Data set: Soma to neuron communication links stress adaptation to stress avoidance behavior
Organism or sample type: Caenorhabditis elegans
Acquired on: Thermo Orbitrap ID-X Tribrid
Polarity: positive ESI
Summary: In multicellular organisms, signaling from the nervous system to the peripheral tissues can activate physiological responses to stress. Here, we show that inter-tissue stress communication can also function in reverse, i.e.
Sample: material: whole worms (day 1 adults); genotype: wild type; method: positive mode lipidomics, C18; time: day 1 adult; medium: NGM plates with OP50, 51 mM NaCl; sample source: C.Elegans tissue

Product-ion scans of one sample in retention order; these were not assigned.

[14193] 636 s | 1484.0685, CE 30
    (173.7682, 86)
    (184.0731, 1000)
    (241.2553, 79)
    (1167.9180, 98)

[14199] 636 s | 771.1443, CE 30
    (86.0963, 26)
    (184.0734, 1000)
    (185.0765, 44)

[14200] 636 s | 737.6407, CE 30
    (86.0962, 28)
    (184.0733, 1000)

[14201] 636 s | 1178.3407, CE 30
    (146.9821, 274)
    (184.0734, 1000)
    (609.4814, 308)
    (633.4785, 168)
    (640.5320, 141)
    (733.4691, 305)
    (792.5531, 296)

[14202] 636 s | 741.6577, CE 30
    (139.9559, 34)
    (184.0731, 1000)
    (185.0764, 328)
    (186.0780, 270)
    (187.0806, 43)
    (600.5034, 294)

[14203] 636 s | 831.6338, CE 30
    (146.9821, 627)
    (184.0731, 1000)
    (185.0750, 161)
    (227.9886, 180)
    (526.4940, 162)
    (626.5260, 203)
    (648.5023, 805)

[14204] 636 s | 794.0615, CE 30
    (86.0963, 33)
    (184.0734, 1000)

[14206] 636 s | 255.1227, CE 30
    (62.0953, 973)
    (92.6526, 899)
    (97.0647, 827)
    (109.5382, 1000)
    (141.8938, 948)
    (211.0470, 946)

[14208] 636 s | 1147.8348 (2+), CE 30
    (184.0732, 1000)
    (249.4270, 95)
    (601.1394, 110)
    (770.5742, 170)
    (792.5543, 162)
    (793.5594, 103)
    (801.5893, 114)
    (874.5705, 110)
    (1137.1075, 118)
    (1521.5129, 118)

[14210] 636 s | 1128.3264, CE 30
    (171.9097, 355)
    (184.0726, 1000)
    (500.5656, 379)
    (630.8726, 376)
    (1022.4048, 500)

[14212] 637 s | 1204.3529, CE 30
    (184.0732, 1000)
    (242.2880, 472)
    (243.1190, 512)
    (260.1867, 511)
    (329.0712, 537)
    (501.1969, 508)
    (766.2375, 589)
    (913.5337, 606)

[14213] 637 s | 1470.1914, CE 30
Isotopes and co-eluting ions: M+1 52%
    (184.0731, 1000)
    (732.5520, 39)

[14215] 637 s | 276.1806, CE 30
    (69.0816, 847)
    (100.9049, 1000)
    (185.0811, 912)
    (264.7492, 883)

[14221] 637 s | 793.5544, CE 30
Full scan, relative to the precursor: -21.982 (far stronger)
    (86.0962, 50)
    (146.9816, 84)
    (184.0732, 1000)
    (610.4886, 62)
    (734.4803, 30)
    (793.5546, 22)

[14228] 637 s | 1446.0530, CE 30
    (158.6811, 73)
    (173.6471, 76)
    (184.0733, 1000)
    (791.8951, 80)

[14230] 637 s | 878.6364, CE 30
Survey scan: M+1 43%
    (184.0731, 1000)
    (313.8278, 46)
    (346.7131, 51)
    (820.5943, 85)

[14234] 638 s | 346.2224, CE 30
    (59.8478, 1000)
    (84.6964, 805)
    (161.3730, 780)
    (243.2612, 891)
    (255.8463, 826)

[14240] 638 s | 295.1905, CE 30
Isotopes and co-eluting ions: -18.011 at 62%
    (51.6012, 820)
    (65.6249, 942)
    (77.9034, 1000)
    (92.9399, 963)

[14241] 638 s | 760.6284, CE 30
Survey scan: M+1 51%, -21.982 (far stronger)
    (86.0964, 177)
    (146.9817, 169)
    (184.0733, 463)
    (230.1636, 53)
    (285.0108, 64)
    (299.0605, 71)
    (355.0697, 169)
    (359.0254, 72)
    (447.7331, 59)
    (577.5631, 1000)
    (578.5698, 100)
    (701.5563, 694)
    (760.6272, 202)

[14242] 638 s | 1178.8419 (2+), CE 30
    (166.3019, 125)
    (184.0728, 1000)
    (434.6811, 151)
    (609.4882, 184)
    (770.5665, 196)
    (792.5529, 216)
    (848.3593, 152)

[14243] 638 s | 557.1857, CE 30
    (89.0598, 1000)
    (133.0859, 394)
    (143.8280, 399)
    (207.2465, 379)
    (329.4024, 414)

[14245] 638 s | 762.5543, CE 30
    (86.0966, 202)
    (146.9812, 246)
    (184.0728, 1000)
    (253.8228, 111)
    (258.7854, 95)
    (578.5695, 250)
    (579.5591, 141)

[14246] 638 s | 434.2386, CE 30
    (51.9690, 795)
    (58.1299, 960)
    (88.7746, 900)
    (93.1487, 936)
    (114.6537, 850)
    (138.4313, 1000)
    (146.7826, 791)

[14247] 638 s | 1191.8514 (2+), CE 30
    (184.0731, 1000)
    (609.4863, 163)
    (792.5638, 111)
    (998.8367, 107)
    (1340.9813, 128)

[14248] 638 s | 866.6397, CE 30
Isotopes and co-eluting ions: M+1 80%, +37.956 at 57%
    (125.0963, 200)
    (184.0732, 1000)
    (265.1769, 214)
    (388.3668, 215)

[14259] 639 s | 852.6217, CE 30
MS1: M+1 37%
    (159.6548, 61)
    (165.7698, 54)
    (184.0732, 1000)
    (435.7630, 58)
    (502.3290, 78)

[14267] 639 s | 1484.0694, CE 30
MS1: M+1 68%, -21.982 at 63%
    (184.0732, 1000)
    (185.0768, 60)
    (770.5664, 55)
    (771.5709, 53)
    (806.5987, 30)
    (940.0703, 27)
    (1310.7512, 34)

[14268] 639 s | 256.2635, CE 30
    (64.5658, 237)
    (65.5759, 223)
    (73.7415, 224)
    (108.4396, 231)
    (113.0598, 202)
    (256.2623, 1000)

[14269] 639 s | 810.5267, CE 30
    (86.0962, 38)
    (124.9994, 23)
    (184.0732, 1000)
    (185.0766, 201)
    (186.0775, 52)

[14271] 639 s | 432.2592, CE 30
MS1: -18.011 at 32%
    (80.5467, 881)
    (106.0455, 862)
    (109.7790, 874)
    (286.6812, 1000)
    (381.5220, 951)

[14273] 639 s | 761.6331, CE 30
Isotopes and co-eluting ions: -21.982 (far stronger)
    (86.0959, 146)
    (146.9822, 318)
    (184.0732, 562)
    (255.8821, 91)
    (355.0699, 154)
    (356.0713, 109)
    (384.4128, 99)
    (577.5667, 394)
    (578.5666, 1000)
    (701.5569, 301)
    (702.5604, 716)
    (761.6403, 198)

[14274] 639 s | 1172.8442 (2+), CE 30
    (184.0740, 1000)
    (188.7777, 218)
    (433.4509, 235)

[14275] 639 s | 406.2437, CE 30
    (61.8901, 786)
    (135.9760, 852)
    (184.0548, 767)
    (209.0459, 847)
    (216.9734, 792)
    (312.9494, 1000)
    (316.3668, 782)

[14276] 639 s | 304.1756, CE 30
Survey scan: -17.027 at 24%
    (63.1675, 768)
    (103.5747, 746)
    (146.5550, 802)
    (153.4463, 710)
    (167.6743, 817)
    (301.0916, 1000)

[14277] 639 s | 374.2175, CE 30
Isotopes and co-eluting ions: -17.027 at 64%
    (53.2939, 789)
    (55.1396, 797)
    (58.9580, 856)
    (60.6004, 797)
    (62.6999, 822)
    (78.9658, 813)
    (110.6234, 975)
    (114.0442, 874)
    (120.5419, 846)
    (123.3275, 1000)

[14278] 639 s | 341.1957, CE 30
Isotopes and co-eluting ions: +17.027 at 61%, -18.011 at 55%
    (50.9351, 873)
    (55.7736, 892)
    (58.8735, 1000)
    (76.6155, 851)
    (107.8937, 981)
    (228.8160, 812)

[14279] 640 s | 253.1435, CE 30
    (51.9901, 819)
    (53.5804, 770)
    (177.5429, 1000)
    (190.4026, 986)
    (253.1433, 919)

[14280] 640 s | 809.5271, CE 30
    (86.0962, 41)
    (124.9996, 24)
    (184.0732, 1000)
    (185.0765, 98)

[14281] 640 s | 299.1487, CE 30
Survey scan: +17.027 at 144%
    (174.4957, 1000)
    (185.6242, 964)
    (282.1400, 930)

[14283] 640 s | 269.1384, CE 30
    (52.9248, 881)
    (59.5668, 922)
    (78.8682, 775)
    (98.1917, 943)
    (117.7320, 835)
    (145.4000, 1000)

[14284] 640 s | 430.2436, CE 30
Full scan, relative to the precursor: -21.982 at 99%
    (54.8327, 918)
    (91.2222, 972)
    (106.0015, 1000)

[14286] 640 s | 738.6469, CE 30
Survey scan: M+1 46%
    (86.0962, 23)
    (184.0733, 1000)

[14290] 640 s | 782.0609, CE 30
    (86.0962, 37)
    (170.0574, 22)
    (184.0732, 1000)
    (612.5071, 48)

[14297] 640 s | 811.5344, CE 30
    (86.0966, 51)
    (124.9998, 35)
    (184.0731, 1000)
    (185.0769, 295)
    (186.0768, 135)
    (626.5270, 27)

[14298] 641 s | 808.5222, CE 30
    (86.0963, 32)
    (184.0734, 1000)

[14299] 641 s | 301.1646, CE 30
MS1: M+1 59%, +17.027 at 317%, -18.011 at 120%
    (57.3674, 1000)
    (60.2626, 921)
    (61.8522, 846)
    (63.4517, 817)
    (67.3152, 860)
    (102.5714, 946)
    (137.6400, 851)

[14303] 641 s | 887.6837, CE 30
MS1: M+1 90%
    (178.0718, 78)
    (184.0731, 1000)
    (272.7401, 58)
    (300.0122, 105)
    (301.0134, 68)
    (319.9766, 59)
    (389.3507, 58)
    (770.5866, 107)

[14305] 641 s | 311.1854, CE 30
    (53.9435, 864)
    (109.1013, 817)
    (230.8902, 989)
    (255.9385, 1000)

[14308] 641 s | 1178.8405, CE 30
    (137.0236, 291)
    (184.0737, 1000)
    (460.4164, 295)
    (494.6615, 329)
    (499.5630, 326)
    (832.2130, 296)

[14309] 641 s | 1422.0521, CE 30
    (184.0736, 1000)
    (230.6206, 302)
    (310.4712, 278)

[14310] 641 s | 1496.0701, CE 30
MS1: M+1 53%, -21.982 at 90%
    (184.0731, 1000)
    (287.2734, 52)
    (310.8264, 47)
    (893.0776, 64)
    (1029.6141, 78)
    (1231.1727, 62)

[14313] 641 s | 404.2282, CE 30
    (56.5016, 863)
    (76.9815, 911)
    (126.9627, 1000)

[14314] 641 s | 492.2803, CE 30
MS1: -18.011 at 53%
    (138.9604, 1000)
    (190.0989, 871)
    (230.2773, 821)
    (358.2861, 946)

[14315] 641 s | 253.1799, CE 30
    (136.0949, 834)
    (140.7016, 1000)
    (149.6064, 853)
    (149.7054, 741)
    (251.2668, 958)

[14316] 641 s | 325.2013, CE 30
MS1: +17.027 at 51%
    (51.9755, 974)
    (56.9653, 815)
    (59.3483, 892)
    (61.8015, 1000)
    (69.0648, 941)
    (268.6609, 908)

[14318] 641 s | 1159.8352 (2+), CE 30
    (184.0741, 1000)
    (203.8400, 355)
    (290.1515, 321)
    (617.3417, 367)

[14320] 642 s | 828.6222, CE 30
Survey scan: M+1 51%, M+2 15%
    (184.0732, 1000)
    (770.5693, 73)

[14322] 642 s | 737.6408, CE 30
    (86.0963, 26)
    (184.0732, 1000)

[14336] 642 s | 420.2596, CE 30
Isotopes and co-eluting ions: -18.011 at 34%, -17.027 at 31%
    (69.9506, 716)
    (99.0447, 1000)
    (110.1262, 730)
    (123.9202, 689)
    (133.0075, 699)
    (228.9732, 843)

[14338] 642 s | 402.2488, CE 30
    (52.8240, 778)
    (86.9428, 715)
    (88.1123, 1000)
    (329.2800, 718)

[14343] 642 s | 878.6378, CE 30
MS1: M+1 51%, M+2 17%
    (184.0733, 1000)
    (186.0768, 104)
    (356.7163, 141)
    (441.8127, 117)
    (540.4955, 133)
    (633.2365, 113)
    (801.7813, 112)

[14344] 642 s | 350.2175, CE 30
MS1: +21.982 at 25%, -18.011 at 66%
    (71.6926, 971)
    (72.6742, 1000)
    (75.5450, 864)
    (95.1768, 905)
    (157.4379, 929)
    (222.7242, 905)

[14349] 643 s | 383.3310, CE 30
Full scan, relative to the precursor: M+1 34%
    (158.8154, 262)
    (164.6110, 251)
    (177.4053, 291)
    (334.2238, 326)
    (383.3311, 1000)

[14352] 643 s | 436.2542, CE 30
    (57.2060, 364)
    (97.6667, 374)
    (133.6363, 420)
    (149.0230, 1000)
    (182.7077, 364)

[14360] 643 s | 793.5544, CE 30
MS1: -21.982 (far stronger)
    (86.0963, 86)
    (146.9818, 223)
    (184.0732, 1000)
    (588.5093, 53)
    (609.4845, 49)
    (610.4892, 163)
    (625.5174, 52)
    (734.4812, 74)
    (793.5554, 48)

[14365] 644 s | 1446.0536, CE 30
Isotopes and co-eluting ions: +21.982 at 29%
    (184.0730, 1000)
    (185.0766, 75)
    (334.4161, 35)
    (516.7037, 39)
    (732.5568, 56)
    (733.5600, 52)

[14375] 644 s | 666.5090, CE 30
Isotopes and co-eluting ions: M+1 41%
    (120.5228, 836)
    (318.5374, 830)
    (429.0462, 1000)
    (524.4650, 945)

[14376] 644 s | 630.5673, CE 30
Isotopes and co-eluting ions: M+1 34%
    (113.0593, 510)
    (116.1478, 289)
    (117.6052, 274)
    (173.0811, 1000)
    (321.5073, 289)
    (421.6497, 289)

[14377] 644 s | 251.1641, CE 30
    (55.4612, 1000)
    (61.9274, 882)
    (81.8200, 830)
    (89.4158, 959)
    (92.4131, 835)
    (117.9653, 865)

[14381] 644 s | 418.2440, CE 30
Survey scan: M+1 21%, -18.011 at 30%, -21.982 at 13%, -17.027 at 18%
    (112.0638, 874)
    (134.8360, 713)
    (178.9561, 1000)
    (215.0146, 699)
    (307.2158, 736)

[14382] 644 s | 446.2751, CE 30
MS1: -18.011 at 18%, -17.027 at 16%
    (102.1276, 1000)
    (176.7691, 850)
    (254.8915, 855)

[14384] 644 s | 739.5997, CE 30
    (86.0962, 27)
    (184.0731, 1000)
    (185.0765, 93)
    (339.2905, 25)
    (599.5033, 110)

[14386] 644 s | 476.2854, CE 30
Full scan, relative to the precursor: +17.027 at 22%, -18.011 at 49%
    (58.9207, 859)
    (82.0050, 757)
    (312.1748, 844)
    (405.3721, 1000)

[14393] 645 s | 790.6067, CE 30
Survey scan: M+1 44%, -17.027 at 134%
    (184.0732, 1000)
    (408.4155, 32)
    (643.5931, 34)
    (649.5186, 58)
    (732.5523, 79)
